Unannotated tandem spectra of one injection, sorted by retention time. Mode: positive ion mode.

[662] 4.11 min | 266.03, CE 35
	{234.18, 5%}
	{249.01, 100%}
	{261.11, 3%}

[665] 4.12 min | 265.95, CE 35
	{234.09, 7%}
	{249.03, 100%}
	{261.19, 3%}

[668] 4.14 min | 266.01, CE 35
	{234.11, 6%}
	{249.03, 100%}

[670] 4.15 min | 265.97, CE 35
	{234.12, 9%}
	{236.17, 4%}
	{249.12, 100%}
	{261.19, 4%}

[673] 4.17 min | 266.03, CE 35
	{234.20, 8%}
	{236.20, 4%}
	{249.07, 100%}
	{261.19, 4%}

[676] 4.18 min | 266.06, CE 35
	{234.19, 5%}
	{236.18, 3%}
	{249.08, 100%}
	{261.23, 4%}

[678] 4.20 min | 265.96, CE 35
	{234.15, 8%}
	{236.11, 4%}
	{249.13, 100%}

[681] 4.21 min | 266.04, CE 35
	{234.15, 7%}
	{249.05, 100%}
	{261.27, 4%}

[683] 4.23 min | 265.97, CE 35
	{234.19, 7%}
	{236.17, 4%}
	{249.05, 100%}
	{261.15, 4%}

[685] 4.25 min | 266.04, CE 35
	{234.14, 7%}
	{249.05, 100%}
	{261.09, 4%}

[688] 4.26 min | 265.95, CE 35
	{234.09, 7%}
	{249.00, 100%}

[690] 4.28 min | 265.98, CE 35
	{234.15, 6%}
	{249.08, 100%}

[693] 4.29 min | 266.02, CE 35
	{234.13, 6%}
	{249.06, 100%}
	{261.24, 3%}

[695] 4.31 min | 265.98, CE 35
	{234.18, 5%}
	{249.01, 100%}

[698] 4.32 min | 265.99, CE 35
	{234.19, 6%}
	{249.09, 100%}
	{261.19, 3%}

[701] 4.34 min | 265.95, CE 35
	{234.10, 5%}
	{249.03, 100%}
	{261.13, 3%}

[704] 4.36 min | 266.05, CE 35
	{234.24, 5%}
	{249.01, 100%}

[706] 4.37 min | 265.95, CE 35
	{234.13, 5%}
	{249.10, 100%}

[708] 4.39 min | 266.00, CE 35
	{234.13, 5%}
	{249.01, 100%}

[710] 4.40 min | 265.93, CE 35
	{234.23, 6%}
	{249.04, 100%}
	{261.12, 3%}

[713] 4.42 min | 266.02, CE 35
	{234.11, 6%}
	{249.06, 100%}

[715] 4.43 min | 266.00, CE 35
	{234.10, 5%}
	{249.06, 100%}

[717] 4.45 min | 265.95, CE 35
	{234.21, 5%}
	{249.10, 100%}

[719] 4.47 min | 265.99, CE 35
	{234.12, 5%}
	{249.05, 100%}

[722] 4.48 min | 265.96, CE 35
	{234.18, 4%}
	{249.16, 100%}

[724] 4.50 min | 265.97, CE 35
	{234.14, 6%}
	{249.11, 100%}
	{261.22, 3%}

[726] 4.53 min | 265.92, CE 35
	{234.22, 4%}
	{249.04, 100%}

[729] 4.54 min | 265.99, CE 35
	{234.15, 4%}
	{249.03, 100%}

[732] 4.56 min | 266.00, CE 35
	{234.25, 4%}
	{249.02, 100%}

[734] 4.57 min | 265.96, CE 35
	{234.12, 4%}
	{249.02, 100%}

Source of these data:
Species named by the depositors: Lotus japonicus
Instrument: LTQ-FT (Thermo Fisher Scientific)
Sample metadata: ecotype: B-129; tissue: stem; organism: Lotus japonicus
Title: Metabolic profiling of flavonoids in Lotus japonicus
